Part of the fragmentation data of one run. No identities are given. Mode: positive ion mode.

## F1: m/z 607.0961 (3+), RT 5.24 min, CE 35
mz,intensity
173.4543,30
173.4638,40
177.1123,32
183.1384,10
199.1257,6
221.1388,15
221.6404,5
311.2593,13
341.4266,6
589.4837,100
1168.8395,6
1391.2748,6
1451.5836,7
1608.5270,7

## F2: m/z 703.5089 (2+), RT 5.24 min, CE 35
mz,intensity
133.0860,100
134.0893,15
147.3574,23
147.3678,12
173.4584,42
177.1123,46
178.1160,15
184.0736,29
199.1254,13
221.1388,23
221.6404,11
687.5159,18
695.9998,13
705.5112,34

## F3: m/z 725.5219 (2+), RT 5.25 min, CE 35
mz,intensity
133.0860,100
134.0893,16
173.4555,62
173.4651,37
177.1124,55
178.1151,11
199.1258,12
221.1386,24
243.1524,11
309.1916,11
353.2177,13
960.5927,11
1081.8026,12
1214.8867,11

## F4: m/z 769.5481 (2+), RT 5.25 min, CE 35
mz,intensity
133.0860,100
173.4534,10
173.4627,35
177.1123,59
199.1255,10
221.1386,25
309.1916,9
341.3423,13
353.2175,9
385.3686,11
761.5344,11
769.5504,22
1212.8676,9
1256.9026,10

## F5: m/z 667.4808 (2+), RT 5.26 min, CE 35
mz,intensity
131.0706,9
133.0860,100
173.4574,65
177.1124,51
221.1386,33
313.3088,13
353.2173,11
357.3378,13
658.9642,14
659.4657,10
872.5443,16
916.5682,10
1052.7650,12
1096.7915,11

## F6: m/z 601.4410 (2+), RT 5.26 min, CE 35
mz,intensity
117.0912,15
133.0860,100
134.0894,21
147.3549,24
147.3743,13
173.4569,52
177.1124,61
221.1388,29
221.6398,16
283.1754,13
417.2649,14
549.4803,22
741.4713,15
812.5777,12

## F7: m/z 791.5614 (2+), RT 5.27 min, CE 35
mz,intensity
133.0860,68
164.6257,9
173.4569,100
173.4661,17
177.1123,30
221.1389,21
227.7868,9
341.3424,9
508.4744,9
774.5718,12
969.4972,11
1124.8198,12
1334.3501,10
1552.7676,10

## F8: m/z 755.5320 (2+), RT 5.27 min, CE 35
mz,intensity
133.0860,100
161.1174,11
173.4540,42
173.4635,79
177.1124,41
221.1386,33
313.3111,20
357.3369,16
481.5341,11
485.3382,11
626.7645,13
755.5403,38
1071.8331,13
1309.1608,12

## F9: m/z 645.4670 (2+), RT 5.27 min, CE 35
mz,intensity
133.0860,30
173.4617,100
177.1127,9
221.1393,7
266.2787,6
266.6983,6
292.4931,6
514.8804,6
620.4740,6
634.1703,7
723.4368,6
811.4442,6
965.3976,6
1071.7136,6

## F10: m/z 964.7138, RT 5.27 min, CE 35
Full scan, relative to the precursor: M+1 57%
mz,intensity
102.0704,23
105.9600,20
133.0860,100
167.8360,24
170.1512,24
177.1124,42
189.1649,32
246.8640,28
255.1566,32
280.9088,36
298.9463,33
449.1797,35
726.2371,33
805.9678,36

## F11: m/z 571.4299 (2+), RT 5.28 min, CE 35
mz,intensity
117.0911,7
133.0861,68
173.4610,100
177.1124,32
196.6325,8
199.1258,8
221.3447,7
225.9987,8
240.5912,8
307.8446,8
371.2287,9
494.6256,8
666.7032,9
1097.9316,9

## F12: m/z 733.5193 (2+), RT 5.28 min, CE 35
mz,intensity
133.0860,89
173.4554,100
173.4649,71
177.1123,72
184.0731,31
199.1252,20
221.1384,45
229.6519,25
314.4458,17
353.2188,26
357.3356,31
548.3367,18
829.9598,18
833.9301,19

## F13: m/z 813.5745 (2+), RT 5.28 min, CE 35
mz,intensity
147.3425,19
147.3531,23
147.3614,22
147.3722,18
147.3826,17
173.4607,100
177.1125,29
251.6659,15
327.2026,14
467.3752,25
523.3644,28
906.1013,15
950.2028,16
1420.3250,16

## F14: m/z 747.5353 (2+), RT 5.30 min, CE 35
mz,intensity
133.0860,100
134.0894,25
173.4545,61
173.4640,74
177.1124,26
221.1387,27
222.1423,15
362.5293,14
367.3380,32
565.1829,15
644.7634,14
731.5527,16
749.0408,16
749.5391,44

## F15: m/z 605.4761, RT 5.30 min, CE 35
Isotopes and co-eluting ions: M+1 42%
mz,intensity
120.0559,1
180.9561,2
266.8393,2
292.1490,1
293.2085,2
359.9040,2
411.8155,1
428.2534,1
487.7526,2
516.1761,1
605.4756,100

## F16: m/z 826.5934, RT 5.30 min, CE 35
mz,intensity
109.1013,5
119.0855,4
124.9997,8
150.8212,4
184.0735,100
186.9111,6
261.2209,10
282.1930,6
410.4459,5
511.3622,11
535.3652,21
575.5032,8
808.5869,17
826.5904,84

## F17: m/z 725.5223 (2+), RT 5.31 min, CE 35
mz,intensity
133.0860,100
173.4540,22
173.4636,42
177.1124,46
199.1253,15
221.1387,26
341.3421,14
385.3688,12
717.5085,8
725.5214,12
960.5948,8
1124.8246,10
1169.8501,8
1212.8809,13

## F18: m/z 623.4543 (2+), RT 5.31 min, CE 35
mz,intensity
117.0910,18
133.0860,100
173.4552,51
173.4649,38
177.1124,62
199.1256,19
221.1387,25
243.1513,11
311.2582,18
313.3109,13
353.2172,14
357.3365,21
589.4832,51
767.4667,14

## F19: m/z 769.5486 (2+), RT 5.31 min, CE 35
mz,intensity
133.0859,100
173.4585,90
177.1123,60
179.3307,8
221.1387,10
341.3434,13
431.8584,9
479.3358,14
714.5446,9
796.8277,8
1004.6180,10
1252.3142,8
1339.5217,9
1500.0044,12

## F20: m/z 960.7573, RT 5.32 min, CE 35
mz,intensity
133.0860,51
272.8359,43
277.2162,50
335.2167,43
429.7555,48
431.7404,50
591.7423,47
613.4854,75
615.4972,100
619.7596,49
629.4790,90
860.7853,53
925.6998,52
955.3940,57

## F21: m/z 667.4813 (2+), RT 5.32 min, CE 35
mz,intensity
133.0860,100
173.4545,32
173.4643,37
177.1124,43
199.1255,11
221.1384,19
243.1517,11
283.1747,9
313.3102,14
353.2189,7
357.3376,9
599.5071,7
723.4415,7
916.5682,7

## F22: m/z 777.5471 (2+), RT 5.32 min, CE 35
mz,intensity
131.0705,8
133.0860,100
173.4566,53
173.4659,15
177.1124,45
184.0732,10
199.1252,11
221.1386,24
283.1754,8
313.3112,13
592.3612,11
769.5347,8
1004.6226,9
1229.8716,9

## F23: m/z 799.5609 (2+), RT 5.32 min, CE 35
mz,intensity
133.0860,62
147.3496,7
147.3594,11
147.3792,5
173.4579,28
177.1124,31
184.0735,19
199.1250,5
221.1385,10
313.3110,8
353.2169,6
543.3301,5
799.5691,100
1004.6260,7

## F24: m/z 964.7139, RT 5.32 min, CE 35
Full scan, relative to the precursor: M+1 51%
mz,intensity
96.9053,24
99.0089,23
106.9184,37
109.9600,28
120.9692,31
133.0860,100
177.1118,67
186.1266,46
191.8038,45
241.1687,47
446.3972,51
948.6902,77

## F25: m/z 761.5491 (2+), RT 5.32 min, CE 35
mz,intensity
133.0860,29
173.4604,100
177.1124,17
188.0982,7
242.2188,8
242.3508,8
247.9499,8
356.0536,9
412.9379,8
548.3373,8
761.5596,64
1049.3822,9
1360.4871,11
1478.0435,11

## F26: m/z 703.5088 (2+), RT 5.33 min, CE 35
mz,intensity
133.0860,100
173.4549,64
173.4644,62
177.1124,45
184.0736,44
199.1259,10
221.1387,18
275.6307,10
323.2349,10
353.2184,10
542.3385,12
960.6000,12
1080.7990,11
1168.8488,17

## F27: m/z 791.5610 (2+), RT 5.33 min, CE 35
mz,intensity
133.0860,100
173.4543,49
173.4638,66
177.1124,58
199.1260,13
221.1390,15
309.1924,14
341.3424,17
345.8535,12
353.2191,12
385.3693,13
960.5853,14
1048.6470,15
1358.1163,11

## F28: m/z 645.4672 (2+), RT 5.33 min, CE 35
mz,intensity
133.0860,82
153.1412,7
163.6418,8
171.0019,8
173.4619,100
177.1124,36
178.5215,8
221.1384,15
353.0481,11
813.0344,11
948.4895,10
990.7454,9
1215.3254,9
1240.1586,10

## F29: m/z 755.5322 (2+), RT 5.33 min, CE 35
mz,intensity
133.0859,89
147.3323,19
147.3404,23
147.3512,20
147.3603,48
147.3703,20
173.4577,100
177.1122,38
221.1382,25
251.1682,17
503.9664,19
755.5364,34
802.3911,16
802.4815,17

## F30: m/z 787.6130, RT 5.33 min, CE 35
mz,intensity
125.0960,41
184.0730,53
219.9609,52
222.0596,45
227.1282,100
228.1311,52
321.8163,52
458.2807,48
480.3423,61
484.3754,73
493.0095,55
609.1716,47
627.6376,48
718.5719,83

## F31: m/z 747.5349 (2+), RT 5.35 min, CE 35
mz,intensity
133.0860,66
173.4577,100
177.1123,40
221.1389,24
381.9802,11
446.8376,14
488.9047,11
513.3248,12
560.5178,11
610.8395,11
640.0411,11
651.9918,12
1203.9448,12
1269.4312,13

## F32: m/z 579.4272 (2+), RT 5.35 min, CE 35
mz,intensity
133.0860,84
173.4613,100
177.1122,43
213.6208,9
221.1389,30
225.5946,9
226.0889,9
260.4470,9
312.7049,10
363.3382,12
679.4109,15
808.2451,13
920.6952,12
941.8287,10

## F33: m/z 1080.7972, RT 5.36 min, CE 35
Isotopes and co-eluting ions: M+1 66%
mz,intensity
103.0365,18
109.9458,17
133.0859,100
175.0958,26
177.1125,40
361.4050,25
383.0308,31
535.8318,25
549.0226,30
573.3224,26
672.3870,27
799.7834,28
1035.4261,30
1064.7734,53

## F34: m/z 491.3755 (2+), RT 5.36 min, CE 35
mz,intensity
102.0674,14
133.0859,100
147.3449,11
147.3548,29
147.3641,16
173.4548,34
173.4643,27
177.1122,63
199.1249,16
221.1385,25
267.3930,11
362.2227,24
547.3312,12
635.3864,15

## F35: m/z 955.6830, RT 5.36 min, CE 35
mz,intensity
106.9698,2
109.1013,2
150.8289,3
158.0905,3
193.0907,4
285.9290,4
401.0103,4
459.4942,4
489.8171,5
921.6774,4
955.6830,100

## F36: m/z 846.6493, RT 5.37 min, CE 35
mz,intensity
89.0599,41
89.9861,32
108.9584,34
121.1244,36
184.0733,100
240.1599,53
293.2121,70
521.3483,66
533.3835,62
547.3625,73
661.8266,58

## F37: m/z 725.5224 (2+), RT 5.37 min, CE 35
mz,intensity
133.0860,100
147.3516,24
147.3615,26
147.3713,13
173.4617,66
177.1123,40
199.1251,12
221.1385,29
229.6514,16
341.3423,12
353.2180,17
949.7208,13
1004.6200,11
1369.7437,11

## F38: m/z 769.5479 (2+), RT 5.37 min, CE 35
mz,intensity
133.0859,100
173.4538,17
173.4628,60
177.1122,56
221.1385,29
385.3678,16
397.2443,11
769.5476,35
1048.6460,14
1092.6688,13
1136.6929,12
1168.8536,17
1169.8511,14
1257.9108,14

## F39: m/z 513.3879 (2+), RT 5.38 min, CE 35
mz,intensity
117.0907,10
133.0860,100
173.4542,26
173.4637,44
177.1123,41
199.1254,16
221.1385,27
283.1755,11
327.2018,27
328.2050,27
384.2366,18
496.3923,18
547.3326,11
679.4115,13

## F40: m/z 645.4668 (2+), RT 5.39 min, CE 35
mz,intensity
133.0859,4
147.3390,3
147.3471,3
147.3576,6
147.3672,3
173.4609,12
177.1124,3
211.0569,3
335.2211,5
547.3975,4
559.3974,100
629.4760,21
630.4873,3
647.4849,62

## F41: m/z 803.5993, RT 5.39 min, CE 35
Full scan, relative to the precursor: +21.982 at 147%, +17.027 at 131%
mz,intensity
100.9256,2
136.0764,3
137.0971,3
150.9786,3
157.2005,3
184.0735,42
185.0773,5
224.0670,4
353.2043,4
784.0877,4
803.5972,100

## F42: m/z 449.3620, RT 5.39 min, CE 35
mz,intensity
71.0854,9
73.0285,7
89.0597,24
90.0429,6
133.0863,16
177.1125,11
207.9887,7
220.1662,7
251.7539,7
263.9524,8
417.6623,9
439.8712,7
449.3615,100

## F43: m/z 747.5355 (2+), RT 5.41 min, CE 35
mz,intensity
133.0860,100
173.4555,47
173.4649,31
177.1123,49
199.1250,10
221.1388,31
265.1646,11
341.3422,19
353.2182,15
385.3689,9
730.5401,13
960.5997,11
1048.6543,9
1257.8951,10

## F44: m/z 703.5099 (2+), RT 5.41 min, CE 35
mz,intensity
124.9999,6
131.0707,7
133.0860,55
147.3501,9
147.3612,12
173.4539,9
173.4633,17
177.1123,21
184.0736,100
185.0770,27
186.0779,8
221.1388,10
265.1646,7
341.3428,7

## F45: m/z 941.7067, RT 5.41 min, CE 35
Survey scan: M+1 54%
mz,intensity
104.8476,3
135.9818,3
137.1671,3
199.9238,4
228.8435,3
261.9592,4
264.2847,4
364.8745,4
428.1395,4
561.0444,4
613.4074,4
681.5994,4
941.7027,100

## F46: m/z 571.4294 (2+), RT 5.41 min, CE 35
mz,intensity
133.0860,70
173.4523,13
173.4614,100
177.1124,35
199.1259,17
221.1387,17
243.1523,11
265.1649,11
371.2297,10
372.2346,10
428.2631,22
428.7638,10
554.4348,26
635.3851,12

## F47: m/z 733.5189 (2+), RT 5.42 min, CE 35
mz,intensity
133.0860,100
147.3480,22
147.3577,53
147.3683,23
147.3778,16
173.4572,90
177.1130,25
221.1389,28
357.3370,18
547.3290,16
581.9136,14
725.5117,18
821.5126,18
1184.8420,18

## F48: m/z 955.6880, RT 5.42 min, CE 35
mz,intensity
104.8458,3
105.0700,3
110.1046,4
113.8543,3
118.8783,3
118.9019,3
182.1136,4
190.8819,5
238.1153,5
250.9211,5
643.4554,7
867.6017,6
937.6761,8
955.6829,100

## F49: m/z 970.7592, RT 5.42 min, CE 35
mz,intensity
107.0855,18
118.0837,20
123.9519,18
161.2053,20
258.0733,25
263.3232,24
293.2112,30
598.5583,33
821.7038,27
970.7509,100

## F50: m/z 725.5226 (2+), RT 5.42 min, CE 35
mz,intensity
133.0860,100
173.4537,8
173.4628,29
177.1123,54
199.1255,10
221.1387,27
243.1517,10
251.6648,8
341.3424,18
385.3694,11
725.5297,11
1168.8533,9
1256.9071,9
1257.9076,8

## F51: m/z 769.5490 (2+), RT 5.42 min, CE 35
mz,intensity
133.0860,100
173.4587,20
177.1123,45
199.1253,14
221.1387,33
227.1279,12
229.6519,9
251.6650,9
283.1754,10
309.1917,9
341.3423,15
385.3696,13
455.3372,9
769.5508,25

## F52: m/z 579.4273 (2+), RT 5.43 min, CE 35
mz,intensity
117.0909,16
133.0860,100
173.4620,91
177.1124,58
199.1253,19
221.1386,38
327.2017,12
357.2087,11
357.3376,11
450.2773,11
499.8213,11
635.3856,14
1058.9082,12
1066.4270,12

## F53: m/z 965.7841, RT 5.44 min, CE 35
mz,intensity
117.0909,36
126.1375,34
133.0861,100
177.1124,63
184.1548,42
201.1456,42
227.1525,46
235.0229,40
517.9141,60
654.3157,56
669.4694,49
704.4099,53
739.4803,52
936.8346,54

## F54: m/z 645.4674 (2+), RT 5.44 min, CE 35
mz,intensity
117.0909,15
133.0860,100
134.0894,11
173.4536,18
173.4626,70
177.1124,65
199.1252,10
199.6267,10
221.1386,32
283.1763,9
313.3109,10
637.4574,10
1009.7399,12
1053.7682,9

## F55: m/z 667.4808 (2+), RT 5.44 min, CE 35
mz,intensity
133.0861,100
147.3514,9
147.3615,15
173.4593,30
177.1124,48
199.1258,12
221.1388,23
313.3109,17
339.2907,19
353.2176,9
357.3369,11
533.4214,30
599.5054,10
1053.7747,8

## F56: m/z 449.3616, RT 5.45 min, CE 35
mz,intensity
89.0596,20
129.0512,8
133.0862,14
173.0117,8
177.1122,10
237.2413,7
315.3698,8
339.8749,8
449.3613,100

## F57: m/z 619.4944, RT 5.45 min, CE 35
mz,intensity
82.2076,10
128.6994,10
167.4935,11
173.4537,36
173.4629,100
175.5756,11
188.5337,10
395.6278,11
601.4904,12

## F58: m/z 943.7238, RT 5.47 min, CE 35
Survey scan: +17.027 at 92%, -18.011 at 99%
mz,intensity
105.9439,4
117.1139,5
141.1172,5
150.1566,5
192.1021,6
192.1234,6
199.1766,5
270.1197,7
311.3881,6
444.4865,7
943.7186,100

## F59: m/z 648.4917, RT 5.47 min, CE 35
mz,intensity
78.9148,15
89.0598,20
103.0378,16
164.9935,16
175.8850,16
223.1310,18
435.0506,16
630.4803,32
648.4868,100

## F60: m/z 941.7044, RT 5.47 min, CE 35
mz,intensity
126.1191,4
162.8427,4
165.9483,5
179.1862,4
267.2397,5
284.9501,5
305.2370,4
365.0759,5
416.0393,5
505.5475,5
783.5489,5
799.9909,4
856.8005,5
941.7029,100

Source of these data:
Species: Homo sapiens
MS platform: Obitrap ID-X Tribrid
This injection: clinical group: deceased body donor; time: 2-10 days (fresh, pre-placement); material: tibial bone; method: reversed-phase C18, positive ESI, lipidomics; decomposition stage: Fresh
Dataset: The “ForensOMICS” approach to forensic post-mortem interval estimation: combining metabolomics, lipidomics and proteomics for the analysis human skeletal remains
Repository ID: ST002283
